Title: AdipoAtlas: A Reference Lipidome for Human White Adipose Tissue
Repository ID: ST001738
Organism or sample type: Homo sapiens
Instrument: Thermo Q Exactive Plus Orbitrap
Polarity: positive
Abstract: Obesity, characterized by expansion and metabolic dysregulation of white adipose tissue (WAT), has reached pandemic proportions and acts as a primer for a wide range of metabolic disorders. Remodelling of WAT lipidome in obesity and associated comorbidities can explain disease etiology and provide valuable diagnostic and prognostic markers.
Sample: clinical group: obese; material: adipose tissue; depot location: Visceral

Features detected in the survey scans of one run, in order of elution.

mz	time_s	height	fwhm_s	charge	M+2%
159.030	2	1.2e6	2	-	-
214.095	2	3.3e5	3	-	-
184.043	2	2.3e5	2	-	-
167.093	2	3.3e5	3	-	-
175.097	2	2.1e5	2	-	-
157.170	3	8.7e5	2	-	-
151.012	3	6.6e5	3	-	-
185.959	3	5.9e5	2	-	-
167.000	3	4.1e5	2	-	-
162.006	3	3.8e5	2	-	-
168.150	3	3.8e5	2	-	-
203.945	3	3.4e5	2	-	-
249.003	3	3.0e5	2	-	-
187.957	3	2.7e5	2	-	-
238.067	3	2.7e5	2	-	-
154.134	3	2.3e5	6	-	-
156.150	3	2.0e5	4	-	-
257.132	3	1.8e5	2	-	-
252.045	3	1.8e5	4	-	-
164.001	3	1.8e5	2	-	-
203.032	3	7.5e5	2	-	-
183.149	3	5.9e5	3	-	-
157.084	3	2.9e5	24	-	-
245.078	3	2.8e5	24	-	-
205.028	3	2.6e5	3	-	-
324.217	3	2.3e5	3	-	-
220.167	3	2.3e5	3	-	-
198.951	3	2.2e5	3	-	-
199.949	3	2.1e5	3	-	-
152.948	4	1.0e6	4	-	-
184.181	4	7.2e5	3	-	-
155.118	4	6.3e5	3	-	-
154.947	4	4.9e5	4	-	-
232.119	4	4.0e5	33	-	-
214.096	4	3.4e5	4	-	-
185.165	4	3.3e5	3	-	-
220.024	4	2.5e5	2	-	-
237.946	4	2.4e5	3	-	-
219.899	4	1.8e5	3	-	-
413.778	4	4.1e5	5	-	-
415.776	4	3.0e5	4	-	-
157.134	4	2.4e5	4	-	-
156.077	4	1.8e5	6	-	-
504.709	4	1.8e5	5	-	-
166.109	4	1.8e5	13	-	-
151.098	5	1.9e6	4	1	-
153.113	5	1.8e6	5	-	-
163.098	5	1.5e6	7	-	-
165.113	5	1.3e6	3	-	-
167.129	5	7.4e5	5	1	-
190.109	5	7.3e5	4	-	-
176.093	5	6.9e5	4	-	-
204.124	5	4.8e5	5	-	-
180.124	5	4.4e5	5	-	-
152.118	5	4.2e5	6	-	-
154.097	5	4.0e5	10	-	-
179.129	5	4.0e5	5	-	-
161.082	5	3.8e5	5	-	-
202.109	5	3.6e5	4	-	-
155.129	5	3.4e5	10	-	-
175.098	5	3.4e5	4	-	-
231.135	5	3.1e5	4	-	-
219.135	5	2.8e5	8	-	-
152.082	5	2.6e5	6	-	-
183.088	5	2.5e5	3	-	-
181.145	5	2.4e5	5	-	-
411.780	5	2.3e5	4	-	-
233.151	5	2.3e5	5	-	-
208.156	5	2.2e5	6	-	-
150.103	5	2.1e5	4	-	-
168.113	5	2.0e5	6	-	-
206.104	5	2.0e5	5	-	-
166.097	5	2.0e5	10	-	-
185.115	5	1.9e5	23	-	-
196.156	5	1.9e5	4	-	-
189.113	5	1.7e5	8	-	-
178.109	5	7.7e5	4	-	-
192.124	5	7.5e5	5	-	-
177.113	5	4.7e5	4	-	-
194.140	5	4.1e5	6	-	-
206.140	5	3.6e5	5	-	-
162.112	5	3.4e5	8	-	-
167.093	5	3.2e5	3	-	-
176.983	6	2.3e6	26	-	-
158.978	6	8.2e5	31	1	-
171.101	6	1.7e5	30	-	-
162.969	6	1.7e6	9	-	-
201.072	6	1.2e6	27	1	-
297.942	6	2.7e5	23	-	-
198.996	6	2.2e5	9	-	-
307.096	7	1.8e5	4	-	-
176.023	8	1.2e6	13	1	-
164.967	8	8.2e5	18	-	-
165.113	9	1.2e6	6	-	-
164.093	9	3.4e5	4	-	-
213.019	9	3.1e5	2	-	-
214.095	9	2.7e5	14	-	-
214.085	10	3.1e5	4	-	-
163.967	10	2.0e5	30	-	-
161.968	11	1.0e6	32	-	-
214.095	11	2.4e5	3	-	-
161.082	11	3.8e5	3	-	-
217.119	11	3.6e5	9	-	-
188.093	11	3.1e5	4	-	-
215.104	11	2.0e5	4	-	-
203.104	11	1.9e5	11	-	-
210.058	12	1.0e6	32	-	-
181.979	12	2.1e5	25	-	-
199.006	12	2.7e5	23	-	-
322.956	12	2.2e5	24	-	-
202.994	14	2.0e6	10	-	-
183.061	14	1.6e6	10	-	-
165.113	14	1.0e6	8	-	-
205.994	14	6.4e5	20	-	-
204.994	14	4.2e5	28	-	-
202.109	14	3.3e5	3	-	-
201.002	14	3.1e5	25	-	-
229.120	14	2.3e5	4	-	-
208.119	14	1.9e5	11	-	-
162.969	15	1.7e6	6	-	-
320.958	15	5.0e5	23	-	-
223.096	15	4.2e5	14	-	-
179.978	15	3.6e5	27	-	-
158.154	16	1.1e6	3	-	-
171.149	16	6.1e5	32	-	-
183.061	16	1.8e6	3	-	-
203.995	16	1.6e6	15	-	-
184.144	16	2.7e5	26	-	-
210.042	16	1.9e5	24	-	-
167.048	17	2.9e5	27	-	-
167.964	17	1.8e5	25	-	-
163.133	17	3.3e5	30	-	-
176.988	17	2.7e5	27	-	-
176.023	18	1.0e6	5	-	-
223.096	18	4.5e5	4	1	-
174.957	18	3.6e5	21	-	-
315.964	18	2.2e5	24	-	-
206.140	18	1.7e5	3	-	-
163.969	18	3.3e5	25	-	-
214.084	18	2.7e5	9	-	-
165.051	19	2.0e6	21	-	-
183.061	19	1.8e6	12	1	15
235.012	19	3.4e5	21	-	-
200.042	19	2.5e5	23	-	-
206.992	19	2.1e5	23	-	-
201.997	19	6.3e5	31	1	19
223.005	19	1.7e5	24	-	-
170.129	20	2.8e5	27	-	-
165.965	20	2.5e5	26	-	-
175.098	20	1.8e5	5	-	-
158.154	20	1.2e6	17	1	-
202.000	21	9.1e5	26	-	-
162.969	21	1.4e6	3	-	-
182.032	21	3.1e5	20	-	-
214.084	21	2.6e5	8	-	-
205.048	22	2.2e5	28	-	-
204.124	23	3.1e5	7	-	-
177.055	24	7.3e5	30	-	-
184.062	24	2.6e5	23	-	-
214.095	24	2.5e5	17	-	-
240.028	24	2.0e5	20	-	-
205.038	24	1.8e5	23	-	-
193.986	24	5.4e5	24	-	-
276.196	24	1.9e5	27	-	-
162.969	25	1.2e6	3	-	-
165.113	25	1.0e6	6	-	-
186.112	25	2.3e5	30	-	-
175.098	25	2.1e5	6	-	-
176.023	26	1.1e6	7	1	-
151.096	26	1.9e5	28	-	-
223.096	26	4.1e5	12	-	-
161.082	26	2.7e5	11	-	-
298.347	26	2.4e5	26	-	-
206.140	26	2.4e5	12	-	-
166.052	27	2.8e5	14	-	-
245.005	28	2.5e5	6	-	-
163.098	29	1.3e6	9	-	-
331.958	29	3.5e5	6	1	42
440.268	29	1.8e6	6	1	5
215.978	29	8.6e5	5	1	-
165.048	29	7.4e5	6	-	-
184.003	29	5.8e5	6	-	-
202.013	29	4.9e5	6	-	-
529.230	29	3.0e5	6	1	20
160.987	29	2.8e5	7	-	-
445.223	29	2.6e5	6	1	-
269.041	29	2.0e5	5	-	-
201.976	30	1.3e6	6	1	40
292.285	30	6.9e5	5	1	-
444.299	30	6.6e5	5	1	-
364.342	30	6.3e5	5	1	-
250.992	30	5.4e5	5	-	-
275.258	30	5.3e5	5	1	-
243.117	30	5.0e5	6	1	-
355.215	30	3.9e5	5	1	-
320.316	30	3.4e5	5	1	-
214.084	30	3.0e5	12	-	-
377.197	30	2.7e5	5	1	-
423.241	30	2.2e5	6	-	-
465.249	30	2.0e5	5	-	-
